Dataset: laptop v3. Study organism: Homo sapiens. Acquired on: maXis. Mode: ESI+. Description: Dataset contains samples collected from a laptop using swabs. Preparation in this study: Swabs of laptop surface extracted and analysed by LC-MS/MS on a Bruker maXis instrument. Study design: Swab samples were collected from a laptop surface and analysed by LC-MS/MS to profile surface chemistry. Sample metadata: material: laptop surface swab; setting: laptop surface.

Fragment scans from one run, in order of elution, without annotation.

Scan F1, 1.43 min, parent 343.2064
90.997 (11), 105.031 (17), 144.971 (13), 155.063 (14), 157.083 (14), 165.084 (10), 179.104 (11), 183.100 (100), 184.103 (15), 215.013 (12), 225.072 (11), 231.964 (10), 239.090 (15), 259.008 (12)

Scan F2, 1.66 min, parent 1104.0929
126.874 (12), 165.103 (9), 181.087 (10), 183.100 (100), 184.105 (19), 315.143 (9), 355.096 (16), 385.160 (11), 397.140 (12), 589.898 (10), 631.031 (10), 714.971 (11), 917.180 (10), 943.971 (10)

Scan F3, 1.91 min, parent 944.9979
181.085 (26), 183.100 (27), 341.154 (29), 362.358 (26), 368.162 (28), 429.011 (26), 455.085 (29), 580.245 (33), 589.749 (26), 605.201 (28), 651.101 (26), 690.560 (28), 711.716 (35), 944.986 (100)

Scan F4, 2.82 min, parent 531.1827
137.063 (11), 147.047 (15), 151.041 (21), 251.125 (15), 252.119 (10), 263.099 (14), 269.133 (11), 271.117 (10), 279.093 (15), 283.150 (13), 284.154 (10), 353.144 (15), 387.177 (11), 531.181 (100)

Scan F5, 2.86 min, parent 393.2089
66.897 (7), 149.027 (16), 151.047 (12), 159.091 (8), 167.072 (22), 180.080 (9), 189.089 (8), 198.061 (10), 206.072 (8), 209.081 (12), 209.114 (8), 220.070 (8), 241.100 (9), 393.208 (100)

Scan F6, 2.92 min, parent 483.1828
137.057 (11), 179.033 (10), 229.087 (10), 253.140 (10), 265.077 (10), 267.114 (12), 283.152 (19), 295.111 (17), 295.150 (19), 297.165 (16), 299.138 (12), 335.102 (11), 481.260 (30), 483.184 (100)

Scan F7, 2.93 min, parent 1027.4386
187.113 (7), 193.085 (10), 201.128 (6), 217.123 (11), 229.122 (6), 235.137 (5), 247.133 (23), 248.137 (7), 249.113 (27), 265.143 (100), 266.146 (16), 445.199 (5), 447.183 (5), 467.180 (5)

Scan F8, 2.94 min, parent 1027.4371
119.085 (5), 159.121 (5), 175.075 (7), 193.087 (8), 217.123 (8), 229.122 (6), 235.132 (5), 247.132 (19), 248.135 (5), 249.111 (19), 250.114 (6), 265.143 (100), 266.146 (18), 447.183 (8)

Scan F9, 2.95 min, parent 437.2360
107.053 (6), 123.049 (8), 154.079 (10), 167.068 (8), 191.074 (7), 239.125 (8), 251.092 (8), 251.127 (9), 253.138 (10), 255.116 (7), 269.089 (7), 281.151 (11), 283.195 (7), 437.234 (100)

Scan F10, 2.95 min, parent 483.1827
137.060 (21), 165.071 (18), 205.082 (19), 223.074 (22), 225.099 (20), 237.094 (21), 237.115 (18), 265.138 (30), 267.157 (24), 281.136 (30), 283.152 (28), 335.093 (19), 481.262 (57), 483.181 (100)

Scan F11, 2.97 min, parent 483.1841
122.033 (7), 133.098 (8), 137.060 (8), 179.067 (7), 210.069 (8), 239.132 (9), 253.140 (10), 265.083 (8), 283.146 (12), 285.125 (10), 448.095 (7), 481.260 (23), 481.311 (8), 483.183 (100)

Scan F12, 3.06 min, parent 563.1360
144.053 (32), 147.052 (29), 167.072 (36), 181.052 (32), 211.076 (37), 217.088 (32), 225.101 (34), 249.064 (34), 277.112 (36), 279.134 (41), 307.150 (54), 323.149 (46), 365.084 (35), 563.142 (100)

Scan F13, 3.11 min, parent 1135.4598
181.049 (6), 189.088 (3), 204.079 (3), 219.102 (35), 220.106 (9), 233.117 (6), 237.110 (6), 249.112 (100), 250.117 (20), 251.129 (8), 267.124 (11), 268.121 (3), 549.153 (4), 605.224 (4)

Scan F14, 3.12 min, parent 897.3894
159.079 (4), 167.070 (5), 181.051 (15), 182.048 (4), 187.075 (5), 199.086 (4), 219.101 (25), 233.113 (3), 249.112 (100), 250.116 (24), 251.126 (3), 267.122 (11), 575.207 (4), 605.217 (6)

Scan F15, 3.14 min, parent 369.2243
81.977 (11), 139.052 (9), 152.059 (9), 158.074 (9), 161.063 (12), 177.048 (9), 181.052 (10), 242.029 (9), 349.198 (9), 351.218 (13), 352.236 (10), 367.167 (26), 367.212 (40), 369.225 (100)

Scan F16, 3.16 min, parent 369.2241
126.092 (10), 135.076 (10), 167.043 (10), 181.045 (11), 191.041 (11), 201.091 (10), 209.011 (12), 210.056 (10), 301.236 (10), 351.216 (15), 351.255 (11), 352.213 (12), 367.206 (55), 369.226 (100)

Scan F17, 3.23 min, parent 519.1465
99.060 (16), 121.063 (25), 161.056 (15), 181.052 (25), 212.960 (16), 256.100 (16), 265.117 (24), 265.142 (32), 267.158 (100), 268.158 (38), 277.143 (27), 357.137 (15), 425.152 (15), 519.146 (36)

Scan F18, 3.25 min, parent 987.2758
137.063 (11), 151.038 (11), 153.125 (13), 181.048 (25), 182.051 (13), 366.089 (12), 385.126 (9), 475.127 (10), 489.130 (12), 505.130 (100), 505.229 (11), 506.134 (25), 507.155 (10), 535.135 (10)

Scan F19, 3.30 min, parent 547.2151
137.056 (15), 150.109 (6), 167.068 (8), 181.052 (9), 224.067 (5), 261.063 (6), 267.154 (52), 301.110 (6), 303.114 (10), 305.137 (13), 307.148 (11), 309.078 (5), 351.175 (6), 547.214 (100)

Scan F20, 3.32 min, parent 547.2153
167.071 (7), 185.105 (5), 231.077 (5), 235.097 (5), 267.157 (13), 268.159 (5), 285.130 (100), 286.134 (15), 289.105 (5), 291.119 (9), 319.115 (7), 319.161 (6), 383.202 (6), 547.213 (36)

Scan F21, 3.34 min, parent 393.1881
126.027 (9), 137.057 (10), 140.047 (25), 147.043 (9), 151.038 (16), 167.069 (100), 168.073 (12), 169.083 (9), 193.087 (12), 209.106 (9), 233.073 (9), 275.108 (10), 277.124 (10), 393.185 (55)

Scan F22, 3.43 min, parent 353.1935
103.052 (15), 115.052 (15), 120.058 (17), 129.065 (15), 145.097 (17), 148.053 (34), 151.075 (19), 165.131 (15), 219.100 (19), 245.151 (15), 278.091 (16), 335.186 (36), 351.179 (85), 353.191 (100)

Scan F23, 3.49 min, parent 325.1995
117.068 (9), 119.086 (11), 122.059 (12), 131.045 (8), 149.096 (15), 177.077 (8), 181.051 (12), 193.075 (9), 221.128 (7), 279.157 (9), 281.124 (8), 307.155 (11), 323.181 (20), 325.197 (100)

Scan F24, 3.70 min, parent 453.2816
150.065 (7), 167.107 (8), 175.032 (6), 181.052 (8), 225.107 (7), 249.145 (7), 251.128 (8), 275.169 (8), 279.117 (7), 293.173 (6), 433.254 (11), 435.266 (12), 451.265 (47), 453.282 (100)

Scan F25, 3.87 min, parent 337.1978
91.059 (14), 104.112 (14), 112.984 (14), 123.069 (14), 168.091 (14), 175.011 (16), 184.082 (15), 189.040 (18), 211.106 (15), 223.067 (14), 234.068 (15), 253.121 (15), 335.185 (36), 337.196 (100)

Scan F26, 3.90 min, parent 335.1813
103.966 (9), 105.031 (10), 111.010 (8), 119.091 (8), 147.050 (8), 194.995 (9), 198.142 (10), 200.090 (10), 207.078 (9), 237.096 (8), 275.933 (8), 277.180 (8), 332.334 (9), 335.182 (100)

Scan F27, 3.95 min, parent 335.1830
73.025 (7), 105.080 (5), 117.079 (5), 123.078 (5), 138.059 (5), 146.845 (6), 164.073 (6), 167.038 (5), 167.068 (10), 169.994 (5), 177.058 (6), 233.065 (6), 280.071 (5), 335.181 (100)

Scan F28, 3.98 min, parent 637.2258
127.114 (31), 213.125 (25), 267.159 (29), 293.172 (32), 335.182 (100), 336.185 (34), 351.215 (31), 365.193 (30), 410.130 (28), 440.146 (31), 635.208 (37), 635.334 (29), 635.374 (44), 637.220 (87)

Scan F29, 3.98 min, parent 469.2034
107.085 (33), 125.094 (21), 137.054 (26), 149.103 (22), 167.069 (26), 168.076 (22), 189.089 (23), 205.125 (27), 207.109 (37), 211.095 (32), 213.119 (24), 251.127 (23), 467.268 (73), 469.208 (100)

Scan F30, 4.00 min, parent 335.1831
47.993 (4), 108.018 (4), 132.962 (4), 157.856 (5), 159.122 (4), 163.111 (4), 173.033 (4), 181.052 (7), 245.116 (4), 250.864 (4), 277.177 (4), 319.196 (7), 333.165 (7), 335.182 (100)

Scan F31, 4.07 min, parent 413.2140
107.084 (21), 119.046 (19), 135.084 (15), 145.064 (15), 161.059 (19), 167.071 (22), 171.103 (17), 181.049 (18), 185.116 (17), 191.078 (19), 201.084 (18), 265.091 (14), 411.263 (17), 413.214 (100)

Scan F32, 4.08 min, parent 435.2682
167.073 (7), 181.044 (5), 233.131 (6), 242.122 (6), 251.124 (6), 261.149 (5), 321.168 (5), 335.180 (6), 417.259 (11), 418.265 (9), 419.254 (6), 433.221 (9), 433.257 (21), 435.270 (100)

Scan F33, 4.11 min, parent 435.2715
99.042 (5), 145.943 (3), 167.074 (5), 225.111 (4), 251.128 (6), 303.079 (3), 335.185 (6), 336.193 (5), 377.235 (7), 391.252 (4), 417.257 (7), 418.252 (5), 433.222 (10), 435.268 (100)

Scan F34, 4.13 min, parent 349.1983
119.087 (4), 121.834 (4), 124.070 (4), 139.980 (4), 146.994 (4), 162.034 (4), 165.067 (4), 171.105 (4), 173.002 (4), 191.074 (4), 244.122 (4), 249.144 (4), 347.183 (10), 349.197 (100)

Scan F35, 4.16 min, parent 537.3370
119.089 (6), 149.098 (5), 159.112 (5), 166.073 (6), 180.072 (5), 227.129 (6), 251.120 (6), 419.205 (5), 517.279 (5), 517.310 (5), 519.324 (10), 521.372 (5), 535.320 (78), 537.337 (100)

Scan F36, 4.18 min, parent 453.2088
95.092 (8), 123.085 (9), 131.086 (9), 207.139 (9), 209.082 (13), 251.124 (11), 265.103 (13), 265.139 (9), 291.152 (12), 309.168 (18), 349.198 (10), 433.253 (25), 451.267 (100), 453.212 (31)

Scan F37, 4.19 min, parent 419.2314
125.096 (34), 157.086 (62), 167.069 (49), 171.100 (62), 181.049 (31), 189.107 (31), 213.109 (54), 219.056 (30), 227.127 (56), 231.124 (75), 245.138 (100), 306.091 (32), 402.218 (32), 417.219 (44)

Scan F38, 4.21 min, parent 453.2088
123.083 (13), 151.072 (11), 186.085 (11), 209.076 (18), 235.125 (13), 251.126 (19), 309.164 (21), 335.184 (16), 433.256 (21), 434.256 (11), 450.243 (16), 450.296 (12), 451.267 (100), 453.206 (54)

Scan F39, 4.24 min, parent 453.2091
107.083 (12), 137.108 (10), 145.103 (14), 153.093 (12), 164.110 (10), 251.126 (15), 251.945 (9), 309.129 (9), 375.231 (11), 388.230 (10), 433.252 (20), 435.262 (14), 451.266 (87), 453.210 (100)

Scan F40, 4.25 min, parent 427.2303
97.063 (6), 147.079 (10), 148.066 (5), 155.107 (5), 171.108 (6), 178.070 (5), 187.093 (5), 207.066 (5), 211.094 (7), 223.136 (5), 239.134 (7), 325.109 (5), 425.247 (13), 427.230 (100)

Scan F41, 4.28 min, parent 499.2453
119.086 (7), 125.094 (12), 147.078 (7), 157.099 (8), 159.115 (8), 163.108 (6), 181.045 (7), 182.111 (6), 261.109 (100), 262.115 (16), 263.123 (6), 317.130 (6), 497.237 (24), 499.249 (14)

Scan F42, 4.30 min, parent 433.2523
117.066 (15), 133.031 (14), 142.077 (16), 167.064 (13), 181.049 (38), 191.072 (14), 195.107 (15), 261.110 (27), 333.164 (13), 375.212 (16), 377.230 (13), 415.247 (15), 431.230 (21), 433.253 (100)

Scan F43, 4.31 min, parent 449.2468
189.114 (17), 193.122 (15), 211.812 (15), 227.128 (26), 267.149 (19), 279.153 (17), 333.164 (36), 334.170 (27), 391.205 (28), 431.261 (19), 433.258 (28), 447.240 (53), 447.279 (49), 449.248 (100)

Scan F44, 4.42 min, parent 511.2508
131.086 (13), 163.110 (9), 189.129 (9), 205.159 (10), 211.068 (10), 229.158 (10), 263.133 (13), 267.118 (30), 323.147 (21), 324.153 (9), 497.279 (8), 509.282 (9), 509.309 (17), 511.249 (100)

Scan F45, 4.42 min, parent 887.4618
95.048 (8), 129.076 (7), 181.050 (8), 185.102 (6), 193.122 (7), 213.119 (5), 257.145 (5), 419.234 (6), 455.225 (100), 456.224 (31), 457.233 (16), 463.232 (6), 513.272 (6), 521.296 (5)

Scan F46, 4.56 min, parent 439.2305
105.070 (14), 107.084 (14), 109.062 (14), 119.083 (13), 127.115 (10), 135.079 (13), 178.137 (11), 203.082 (10), 213.128 (15), 215.145 (10), 225.054 (13), 436.274 (100), 437.271 (37), 439.231 (54)

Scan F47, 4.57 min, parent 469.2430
107.084 (19), 137.096 (22), 159.076 (23), 163.111 (32), 181.122 (25), 185.142 (16), 190.100 (17), 193.119 (16), 197.127 (22), 225.088 (20), 227.128 (27), 261.106 (26), 467.282 (21), 469.241 (100)

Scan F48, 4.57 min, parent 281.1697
141.068 (33), 152.061 (37), 153.072 (30), 165.070 (84), 166.075 (30), 178.078 (64), 179.086 (47), 181.064 (57), 197.059 (100), 199.076 (29), 207.079 (29), 211.077 (81), 212.076 (30), 213.087 (29)

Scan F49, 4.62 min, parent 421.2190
105.068 (20), 107.088 (14), 110.092 (15), 149.092 (14), 161.081 (14), 165.085 (14), 195.096 (14), 211.098 (27), 233.112 (33), 301.109 (15), 320.159 (19), 361.234 (18), 402.258 (19), 419.238 (100)

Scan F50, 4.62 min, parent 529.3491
107.081 (10), 151.106 (8), 205.082 (9), 217.114 (9), 227.134 (9), 271.166 (8), 301.212 (11), 303.151 (9), 312.202 (9), 415.214 (8), 513.348 (9), 527.314 (8), 527.333 (14), 529.350 (100)

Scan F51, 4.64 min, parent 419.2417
103.873 (4), 107.085 (4), 149.039 (4), 211.096 (4), 227.127 (7), 233.114 (6), 245.137 (5), 319.187 (5), 359.215 (5), 361.227 (5), 362.237 (7), 417.225 (11), 417.258 (8), 419.241 (100)

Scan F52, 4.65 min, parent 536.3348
104.109 (35), 184.074 (91), 290.207 (32), 309.168 (29), 319.148 (34), 336.185 (38), 363.227 (27), 393.227 (53), 419.239 (100), 477.283 (37), 478.291 (42), 517.317 (40), 533.310 (85), 534.313 (93)

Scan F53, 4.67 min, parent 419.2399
168.076 (6), 171.105 (9), 209.129 (5), 221.109 (7), 227.125 (7), 233.112 (8), 251.092 (6), 264.124 (6), 277.175 (8), 305.149 (5), 328.221 (6), 359.220 (7), 417.253 (12), 419.241 (100)

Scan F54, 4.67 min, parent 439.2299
107.084 (12), 110.063 (13), 144.115 (13), 156.140 (12), 169.018 (13), 169.100 (13), 199.109 (15), 255.140 (12), 278.200 (13), 332.262 (12), 391.249 (13), 436.273 (27), 437.252 (16), 439.227 (100)

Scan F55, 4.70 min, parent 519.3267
123.084 (6), 173.128 (6), 238.120 (5), 291.192 (6), 335.184 (14), 363.175 (7), 419.230 (7), 461.247 (6), 461.285 (9), 501.320 (11), 503.317 (7), 504.333 (8), 517.310 (19), 519.325 (100)

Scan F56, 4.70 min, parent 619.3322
107.088 (56), 125.097 (36), 133.100 (33), 137.063 (33), 171.098 (49), 227.127 (99), 347.179 (43), 397.222 (55), 415.224 (34), 419.228 (39), 503.305 (42), 561.349 (45), 601.372 (44), 617.362 (100)

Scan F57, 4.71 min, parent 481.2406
105.069 (23), 109.118 (19), 121.098 (13), 123.084 (19), 135.114 (15), 141.073 (24), 166.129 (14), 174.065 (17), 217.132 (13), 235.140 (27), 237.111 (14), 348.870 (14), 479.274 (22), 481.243 (100)

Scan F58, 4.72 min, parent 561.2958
125.095 (38), 165.085 (36), 171.101 (39), 191.109 (28), 227.126 (67), 267.165 (39), 277.135 (31), 277.181 (36), 363.209 (55), 421.250 (46), 447.269 (47), 505.307 (41), 547.357 (28), 559.325 (100)

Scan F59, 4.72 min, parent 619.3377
125.097 (29), 171.100 (46), 177.103 (29), 223.098 (49), 227.126 (63), 245.135 (30), 251.125 (65), 277.177 (31), 317.161 (29), 333.198 (29), 335.184 (36), 503.304 (39), 599.346 (38), 617.361 (100)

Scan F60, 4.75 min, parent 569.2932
105.069 (28), 111.079 (26), 131.052 (24), 145.064 (24), 167.102 (22), 183.062 (24), 205.122 (23), 227.126 (24), 251.127 (36), 395.197 (31), 566.364 (35), 567.304 (35), 567.369 (26), 569.292 (100)

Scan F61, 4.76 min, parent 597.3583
105.072 (13), 121.104 (11), 153.093 (12), 209.122 (12), 227.129 (14), 264.160 (13), 289.176 (13), 309.191 (11), 353.228 (34), 354.230 (12), 379.208 (11), 521.304 (11), 595.341 (21), 597.358 (100)

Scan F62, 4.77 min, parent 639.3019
171.100 (24), 193.084 (22), 211.091 (27), 251.135 (25), 321.163 (20), 337.198 (27), 437.209 (28), 450.240 (22), 451.199 (29), 595.312 (26), 636.365 (24), 637.320 (26), 637.392 (41), 639.305 (100)

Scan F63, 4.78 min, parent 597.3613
163.114 (9), 171.097 (6), 183.123 (6), 189.112 (7), 193.088 (6), 205.122 (6), 213.129 (6), 303.156 (6), 353.230 (7), 379.206 (7), 594.364 (6), 595.276 (7), 595.332 (18), 597.361 (100)

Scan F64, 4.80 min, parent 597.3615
149.100 (9), 167.107 (14), 171.104 (10), 227.139 (10), 261.102 (9), 289.142 (10), 353.225 (17), 409.185 (19), 409.253 (9), 410.184 (9), 423.200 (10), 579.346 (10), 595.346 (25), 597.359 (100)

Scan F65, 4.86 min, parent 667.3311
133.102 (27), 153.093 (29), 191.108 (26), 227.131 (31), 293.132 (29), 295.165 (31), 351.174 (27), 479.224 (40), 481.234 (33), 664.411 (43), 665.315 (64), 665.370 (43), 665.415 (43), 667.327 (100)

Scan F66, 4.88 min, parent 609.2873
164.082 (29), 195.078 (34), 197.086 (37), 209.086 (28), 239.078 (27), 245.138 (35), 279.135 (34), 315.093 (27), 367.202 (29), 592.325 (32), 593.323 (29), 606.389 (39), 607.340 (48), 609.291 (100)

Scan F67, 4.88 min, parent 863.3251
145.027 (49), 146.034 (15), 149.095 (15), 161.056 (14), 163.077 (13), 177.054 (100), 184.076 (16), 185.125 (13), 187.118 (13), 251.169 (12), 316.280 (20), 325.110 (13), 325.150 (12), 467.259 (12)

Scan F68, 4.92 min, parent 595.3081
143.089 (12), 146.067 (12), 164.078 (13), 193.116 (12), 209.076 (27), 221.119 (13), 379.212 (18), 407.208 (15), 407.242 (17), 409.219 (18), 436.201 (13), 477.286 (11), 593.334 (30), 595.309 (100)

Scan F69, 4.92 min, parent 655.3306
119.091 (23), 167.108 (19), 184.072 (23), 227.133 (55), 297.143 (21), 335.177 (19), 410.227 (19), 493.285 (20), 609.319 (33), 637.319 (30), 652.344 (23), 653.328 (53), 653.336 (64), 655.328 (100)

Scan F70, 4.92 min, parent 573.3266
95.087 (51), 125.095 (65), 147.080 (52), 171.104 (66), 191.104 (55), 227.130 (72), 295.147 (53), 335.186 (52), 375.205 (56), 419.237 (88), 503.323 (59), 555.314 (59), 570.326 (100), 571.296 (70)

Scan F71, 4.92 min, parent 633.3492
111.079 (37), 135.081 (35), 163.112 (39), 171.100 (60), 189.111 (38), 227.127 (87), 275.164 (38), 307.188 (39), 349.156 (39), 365.191 (34), 615.328 (38), 631.339 (56), 631.379 (57), 633.349 (100)

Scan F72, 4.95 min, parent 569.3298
125.093 (16), 155.102 (13), 171.101 (13), 177.056 (15), 227.127 (34), 231.130 (16), 333.199 (17), 361.168 (14), 383.202 (23), 409.222 (22), 410.219 (16), 566.374 (28), 567.342 (47), 569.330 (100)

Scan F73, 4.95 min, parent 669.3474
167.107 (29), 251.119 (30), 267.119 (36), 293.140 (22), 423.199 (35), 437.211 (28), 479.216 (28), 481.239 (28), 483.268 (24), 666.424 (22), 667.334 (83), 667.390 (24), 667.427 (26), 669.347 (100)

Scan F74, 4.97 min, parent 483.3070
107.085 (11), 109.066 (11), 111.080 (9), 119.082 (13), 124.050 (9), 130.109 (10), 149.092 (19), 150.094 (13), 157.073 (9), 173.130 (9), 253.130 (10), 427.262 (9), 481.256 (16), 483.312 (100)

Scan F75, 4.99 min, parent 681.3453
157.104 (18), 184.073 (71), 227.057 (15), 227.127 (17), 271.141 (19), 337.233 (16), 435.201 (21), 437.213 (23), 493.243 (24), 679.324 (39), 679.357 (17), 679.368 (28), 679.439 (23), 681.348 (100)

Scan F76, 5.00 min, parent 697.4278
107.085 (16), 133.100 (14), 145.068 (15), 163.113 (16), 172.116 (16), 184.072 (17), 191.108 (14), 227.121 (15), 351.219 (15), 421.218 (14), 510.313 (16), 695.364 (24), 695.414 (15), 697.429 (100)

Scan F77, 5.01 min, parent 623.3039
109.067 (6), 171.099 (14), 209.079 (33), 211.092 (8), 249.109 (9), 433.214 (8), 435.198 (29), 436.201 (17), 437.213 (33), 438.214 (12), 620.387 (7), 621.317 (12), 621.394 (11), 623.303 (100)

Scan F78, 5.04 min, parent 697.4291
125.097 (8), 227.130 (7), 279.158 (7), 291.157 (8), 318.300 (8), 463.223 (7), 465.278 (7), 495.316 (10), 509.329 (18), 510.325 (21), 694.358 (10), 695.353 (9), 695.411 (15), 697.426 (100)

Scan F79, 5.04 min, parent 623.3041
159.080 (17), 167.106 (17), 177.055 (17), 209.080 (32), 211.090 (22), 227.096 (17), 309.111 (18), 435.199 (22), 437.208 (19), 603.360 (21), 620.376 (26), 620.392 (23), 621.383 (46), 623.300 (100)

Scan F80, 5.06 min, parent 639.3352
105.069 (42), 125.098 (39), 133.097 (41), 203.139 (28), 211.095 (31), 225.107 (38), 227.128 (42), 421.264 (34), 451.232 (32), 636.335 (29), 636.375 (58), 637.320 (41), 637.361 (62), 639.342 (100)

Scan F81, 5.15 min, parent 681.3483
107.084 (19), 125.100 (18), 128.078 (17), 165.086 (26), 175.081 (18), 184.075 (24), 227.126 (20), 267.119 (28), 305.140 (18), 421.234 (17), 476.255 (18), 493.245 (50), 679.365 (34), 681.344 (100)

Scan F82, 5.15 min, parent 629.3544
125.097 (64), 135.112 (41), 189.100 (48), 209.109 (40), 227.125 (56), 235.136 (49), 241.154 (44), 263.168 (46), 469.244 (46), 625.336 (61), 626.327 (49), 626.368 (42), 627.353 (65), 629.353 (100)

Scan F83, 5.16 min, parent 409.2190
109.112 (16), 111.077 (16), 117.072 (16), 125.069 (19), 209.192 (16), 213.038 (16), 232.028 (16), 239.099 (18), 286.049 (18), 323.122 (17), 363.214 (16), 379.127 (16), 407.245 (19), 409.220 (100)

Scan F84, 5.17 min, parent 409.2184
65.986 (17), 99.127 (18), 135.122 (14), 141.061 (16), 177.132 (20), 193.068 (14), 209.078 (16), 226.099 (15), 232.128 (14), 233.162 (18), 250.139 (14), 263.142 (15), 407.228 (24), 409.220 (100)

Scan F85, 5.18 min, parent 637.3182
105.068 (17), 109.099 (15), 145.100 (17), 163.112 (16), 171.101 (23), 305.169 (16), 375.215 (17), 379.108 (18), 419.235 (23), 437.221 (19), 449.204 (20), 634.377 (17), 635.385 (41), 637.318 (100)

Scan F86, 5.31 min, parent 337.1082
105.034 (11), 106.043 (11), 117.064 (7), 147.117 (7), 149.059 (9), 159.117 (9), 160.986 (15), 173.127 (8), 179.002 (10), 197.014 (11), 268.023 (8), 286.228 (8), 290.238 (8), 337.104 (100)

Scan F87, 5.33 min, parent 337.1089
92.933 (13), 105.034 (34), 105.068 (14), 121.067 (13), 125.076 (14), 134.074 (14), 142.081 (22), 150.162 (14), 160.088 (14), 227.087 (14), 265.108 (13), 320.208 (14), 320.368 (13), 337.106 (100)

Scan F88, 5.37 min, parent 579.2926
131.084 (24), 223.086 (25), 263.112 (25), 267.158 (24), 268.158 (26), 337.104 (100), 337.200 (30), 338.107 (28), 339.119 (26), 339.247 (26), 419.229 (29), 421.217 (30), 439.232 (30), 577.342 (83)

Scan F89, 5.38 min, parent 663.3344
125.096 (10), 135.120 (6), 171.100 (6), 211.099 (8), 227.133 (12), 249.111 (33), 337.103 (8), 437.212 (9), 438.213 (7), 475.231 (24), 476.233 (6), 660.402 (7), 661.410 (10), 663.336 (100)

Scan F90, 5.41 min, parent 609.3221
105.070 (13), 109.102 (13), 145.067 (10), 147.047 (12), 147.080 (11), 189.124 (11), 195.100 (11), 211.096 (16), 227.131 (12), 337.105 (18), 421.217 (20), 437.218 (17), 607.339 (16), 609.325 (100)

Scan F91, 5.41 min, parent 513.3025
112.043 (17), 120.085 (28), 124.068 (17), 157.099 (22), 219.097 (17), 223.145 (17), 229.162 (20), 246.083 (30), 275.121 (38), 280.078 (17), 384.205 (18), 467.260 (100), 468.257 (30), 511.340 (47)
